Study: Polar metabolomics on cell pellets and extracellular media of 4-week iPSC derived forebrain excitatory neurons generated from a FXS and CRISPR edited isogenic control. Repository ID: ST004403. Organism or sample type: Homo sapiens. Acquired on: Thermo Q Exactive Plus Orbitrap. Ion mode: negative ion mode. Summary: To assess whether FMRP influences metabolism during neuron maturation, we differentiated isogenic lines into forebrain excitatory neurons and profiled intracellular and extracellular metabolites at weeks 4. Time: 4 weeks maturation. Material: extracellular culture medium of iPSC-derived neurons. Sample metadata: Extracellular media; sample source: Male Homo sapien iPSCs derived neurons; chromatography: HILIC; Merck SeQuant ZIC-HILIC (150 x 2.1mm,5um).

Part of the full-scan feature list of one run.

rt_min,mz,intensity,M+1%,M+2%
7.04,185.154,9.9e4,-,-
7.04,109.003,9.7e4,-,-
7.04,217.084,9.4e4,-,-
7.04,99.055,9.3e4,-,-
7.04,167.045,9.1e4,-,-
7.04,180.041,9.1e4,-,-
7.04,106.044,9.0e4,-,-
7.04,176.093,8.9e4,-,-
7.04,186.042,8.9e4,-,-
7.04,215.068,8.8e4,-,-
7.04,122.054,8.5e4,-,-
7.04,76.987,8.3e4,-,-
7.04,164.057,8.2e4,-,-
7.04,151.070,7.8e4,-,-
7.04,179.093,7.0e4,-,-
7.04,72.992,6.9e4,-,-
7.04,222.098,6.8e4,-,-
7.04,226.085,6.7e4,-,-
7.04,194.057,6.1e4,-,-
7.04,245.079,5.7e4,-,-
7.04,233.068,5.6e4,-,-
7.04,313.931,5.3e4,-,-
7.06,172.097,3.8e5,-,-
7.06,180.957,1.1e5,-,-
7.08,167.020,1.3e5,-,-
7.08,234.933,5.6e4,-,-
7.11,100.984,1.4e5,-,-
7.11,74.992,1.0e5,-,-
7.11,84.044,9.3e4,-,-
7.11,124.014,7.5e4,-,-
7.11,85.039,7.4e4,-,-
7.11,245.115,7.1e4,-,-
7.11,280.132,6.4e4,-,-
7.13,251.105,1.4e5,-,-
7.13,194.939,1.2e5,-,-
7.13,106.048,1.2e5,-,-
7.13,208.063,9.1e4,-,-
7.13,168.077,8.9e4,-,-
7.13,126.019,8.6e4,-,-
7.13,148.070,8.2e4,-,-
7.13,214.109,8.1e4,-,-
7.13,123.038,7.3e4,-,-
7.13,110.071,7.3e4,-,-
7.13,270.100,6.8e4,-,-
7.13,163.070,6.5e4,-,-
7.13,109.076,6.5e4,-,-
7.13,204.913,6.2e4,-,-
7.13,205.109,6.0e4,-,-
7.13,216.053,5.7e4,-,-
7.13,298.106,5.6e4,-,-
7.13,77.968,5.5e4,-,-
7.13,312.122,5.3e4,-,-
7.16,181.051,1.3e5,-,-
7.16,164.038,1.2e5,-,-
7.16,175.098,7.9e4,-,-
7.16,163.051,7.4e4,-,-
7.16,174.030,6.9e4,-,-
7.16,217.109,6.5e4,-,-
7.16,179.093,6.1e4,-,-
7.16,291.016,6.0e4,-,-
7.18,117.019,3.0e5,-,-
7.18,108.032,1.2e5,-,-
7.18,119.035,1.2e5,-,-
7.18,217.084,1.1e5,-,-
7.18,170.072,9.9e4,-,-
7.18,123.067,9.8e4,-,-
7.18,332.860,7.6e4,-,-
7.18,188.046,6.9e4,-,-
7.18,221.068,6.7e4,-,-
7.18,129.045,6.3e4,-,-
7.18,224.058,5.8e4,-,-
7.18,233.104,5.6e4,-,-
7.20,136.039,7.6e4,-,-
7.20,224.013,5.9e4,-,-
7.20,221.997,5.4e4,-,-
7.21,255.822,1.3e5,-,-
7.21,257.819,1.0e5,-,-
7.21,330.862,5.5e4,-,-
7.23,252.884,2.1e5,-,-
7.23,83.013,1.0e5,-,-
7.23,252.090,6.3e4,-,-
7.25,132.867,2.2e5,-,-
7.25,170.832,2.1e5,-,-
7.25,136.877,1.7e5,-,-
7.25,254.882,1.6e5,-,-
7.25,138.874,1.5e5,-,-
7.25,167.836,1.1e5,-,-
7.25,103.998,6.4e4,-,-
7.25,158.126,6.3e4,-,-
7.28,134.046,3.5e5,-,-
7.28,328.169,3.1e5,22,33
7.28,215.033,3.0e5,-,-
7.28,168.836,1.4e5,-,-
7.28,136.891,9.0e4,-,-
7.28,238.128,8.3e4,-,-
7.28,417.181,5.4e4,-,-
7.30,155.910,3.8e5,-,-
7.30,157.907,2.9e5,-,-
7.30,117.020,2.3e5,-,-
7.30,239.004,2.0e5,-,-
7.30,167.833,1.4e5,-,-
7.30,329.153,1.3e5,11,46
7.30,172.829,1.2e5,-,-
7.30,90.026,8.0e4,-,-
7.30,112.922,6.9e4,-,-
7.30,278.060,6.7e4,-,-
7.30,153.041,6.0e4,-,-
7.30,286.772,5.6e4,-,-
7.30,221.068,5.3e4,-,-
7.30,220.146,5.3e4,-,-
7.33,166.834,2.5e5,-,-
7.33,211.931,1.5e5,-,-
7.33,268.902,1.3e5,-,-
7.33,97.003,1.2e5,-,-
7.33,110.925,1.1e5,-,-
7.33,212.928,1.1e5,-,-
7.33,168.831,1.0e5,-,-
7.33,100.003,1.0e5,-,-
7.33,182.056,1.0e5,-,-
7.33,115.014,8.3e4,-,-
7.33,164.065,8.2e4,-,-
7.33,195.067,7.6e4,-,-
7.33,248.079,6.8e4,-,-
7.33,251.945,5.6e4,-,-
7.33,270.899,5.5e4,-,-
7.33,379.083,1.3e5,-,-
7.33,380.906,6.9e4,-,-
7.35,96.921,3.2e5,-,-
7.35,329.923,2.8e5,-,-
7.35,287.912,2.4e5,-,-
7.35,257.925,2.2e5,-,-
7.35,234.921,1.6e5,-,-
7.35,275.936,1.6e5,-,-
7.35,116.003,1.2e5,-,-
7.35,248.054,1.1e5,-,-
7.35,289.909,1.1e5,-,-
7.35,277.932,1.1e5,-,-
7.35,234.931,1.0e5,-,-
7.35,274.094,7.6e4,-,-
7.35,396.866,7.4e4,22,-
7.35,254.939,6.9e4,-,-
7.35,346.879,5.4e4,-,-
7.35,259.921,1.4e5,-,-
7.35,335.903,1.1e5,-,-
7.37,377.086,3.6e5,16,-
7.37,311.912,3.4e5,-,-
7.37,134.883,2.9e5,-,-
7.37,152.883,2.4e5,-,-
7.37,158.081,2.3e5,-,-
7.37,144.869,2.3e5,-,-
7.37,233.924,2.2e5,-,-
7.37,252.942,1.7e5,-,-
7.37,364.890,1.6e5,14,61
7.37,197.957,1.5e5,-,-
7.37,270.798,1.5e5,-,-
7.37,406.903,1.5e5,30,14
7.37,207.088,1.2e5,-,-
7.37,266.804,1.1e5,-,-
7.37,315.905,1.1e5,-,-
7.37,118.000,1.0e5,-,-
7.37,292.892,9.8e4,-,-
7.37,260.918,9.1e4,-,-
7.37,108.901,9.0e4,-,-
7.37,148.863,8.0e4,-,-
7.37,290.906,7.0e4,-,-
7.37,262.784,6.5e4,-,-
7.37,225.054,5.5e4,-,-
7.37,370.869,5.5e4,-,-
7.37,278.929,5.5e4,-,-
7.38,246.057,3.4e5,-,-
7.38,389.020,2.4e5,21,-
7.38,448.987,6.2e4,19,-
7.40,268.801,2.5e5,-,-
7.40,146.866,2.1e5,-,-
7.40,310.902,1.8e5,-,-
7.40,311.043,1.7e5,-,-
7.40,388.023,1.2e5,-,-
7.40,227.094,9.4e4,-,-
7.40,370.013,8.2e4,-,-
7.40,154.880,8.2e4,-,-
7.40,279.100,6.9e4,-,-
7.40,310.046,6.7e4,-,-
7.40,269.080,6.7e4,-,-
7.40,254.116,6.1e4,-,-
7.40,248.115,5.3e4,-,-
7.40,362.027,2.0e5,-,-
7.40,371.009,1.8e5,13,-
7.40,266.039,5.4e4,-,-
7.42,150.886,2.3e5,-,-
7.42,206.072,2.2e5,-,-
7.42,267.035,2.2e5,-,-
7.42,441.001,1.4e5,19,-
7.42,249.024,1.2e5,-,-
7.42,223.028,1.2e5,-,-
7.42,135.038,9.4e4,-,-
7.42,266.081,5.8e4,-,-
7.43,343.004,8.3e4,13,27
7.45,129.018,3.8e5,-,-
7.45,179.056,3.3e5,-,-
7.45,475.111,2.9e5,21,-
